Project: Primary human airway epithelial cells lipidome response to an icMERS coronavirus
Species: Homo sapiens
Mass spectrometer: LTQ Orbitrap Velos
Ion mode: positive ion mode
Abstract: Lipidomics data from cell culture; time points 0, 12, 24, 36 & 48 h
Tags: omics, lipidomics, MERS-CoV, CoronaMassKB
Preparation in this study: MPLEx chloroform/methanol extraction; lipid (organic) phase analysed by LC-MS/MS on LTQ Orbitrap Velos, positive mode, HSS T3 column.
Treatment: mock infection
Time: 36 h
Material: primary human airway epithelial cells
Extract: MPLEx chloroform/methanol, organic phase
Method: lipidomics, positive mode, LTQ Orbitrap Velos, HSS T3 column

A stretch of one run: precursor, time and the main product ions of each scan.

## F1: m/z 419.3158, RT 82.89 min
strong (>30%): 127.0779 275.0887 401.4950
medium (5-30%): 149.0634 293.2115 359.2860 361.1880
weak (<5%): 123.0535 221.1933 276.0185 289.2320 331.3360 335.1342 345.2810 360.1308 373.3656 377.3309 383.3065

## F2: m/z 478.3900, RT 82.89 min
strong (>30%): 360.8384 419.8520
medium (5-30%): 304.9033 322.9145 418.8554 478.3915
weak (<5%): 107.9667 167.9926 263.9003 437.8599

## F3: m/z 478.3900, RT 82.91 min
strong (>30%): 460.3576 461.4290
medium (5-30%): 337.6736 357.3743 380.3414 393.2059 394.2299 415.1763 416.2687 418.4113 419.4067 420.3275 432.4652 433.3756 434.3523 435.4601 442.4225 443.3728

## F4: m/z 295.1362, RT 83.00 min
strong (>30%): 238.2282 277.2935
medium (5-30%): 140.1018 141.0081 179.1520 181.2332 183.2143 195.2395 196.1841 197.1490 221.2327 235.2429 237.1393 238.9579 249.2906 253.2547 259.2231 278.2674

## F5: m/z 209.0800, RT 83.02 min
strong (>30%): 149.0472 167.0447 191.1201
medium (5-30%): 152.1773 163.1921 190.0931
weak (<5%): 113.1333 135.1717 151.0309 165.1872 166.1391 181.1824

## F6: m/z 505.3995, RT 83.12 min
strong (>30%): 487.4655 488.3735
medium (5-30%): 175.1424 282.9963 343.2771 375.2778 379.3494 387.2493 417.3584 420.1448 421.0690 445.3356 447.3275 463.3974 469.3792 470.3610 471.3704 497.0191

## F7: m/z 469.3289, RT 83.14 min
strong (>30%): 385.2059 409.3272 451.4121 452.4266
medium (5-30%): 213.1279 235.2054 267.2565 329.1977 339.2698 395.4458 410.3523 411.2965 423.4282 425.3936 427.3404 433.2472 450.6735 460.8938

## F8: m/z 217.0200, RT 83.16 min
strong (>30%): 157.0673 199.1543
medium (5-30%): 155.1595 156.1077 157.9816 159.1991 160.1047 161.1991 171.0822 173.1311 175.1619 175.9714 198.2368
weak (<5%): 95.1060 111.1083 183.1758 189.1453 200.0818

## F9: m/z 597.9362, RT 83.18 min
strong (>30%): 513.0654 538.2161 579.6376 580.6039 581.5116
medium (5-30%): 451.3729 465.2087 469.4862 496.1955 497.5719 509.4003 512.1040 515.3038 537.3297 539.3583 540.3263 553.5059 562.5849

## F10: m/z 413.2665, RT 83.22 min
strong (>30%): 301.1233 395.3306
medium (5-30%): 185.2191 302.2315 313.3159 325.2723 328.1395 353.2831 354.3391 355.2267 371.3370 377.3935 394.3833 396.3596
weak (<5%): 129.1483 171.0897 283.2595 339.1779

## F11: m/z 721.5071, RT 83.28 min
strong (>30%): 184.0730
medium (5-30%): 109.1011 185.0777 256.2282 322.7513 323.3221 433.4906 502.1430 575.5549 622.3903 641.6896 677.7974 691.6351 709.1999
weak (<5%): 262.0496

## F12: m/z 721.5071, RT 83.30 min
strong (>30%): 595.4878 661.3861 663.4083 703.6238 704.6277
medium (5-30%): 184.0427 464.3748 575.5416 580.7212 596.4855 597.6365 637.2627 662.2083 677.2152 679.8446 686.0588 686.9121 705.6173
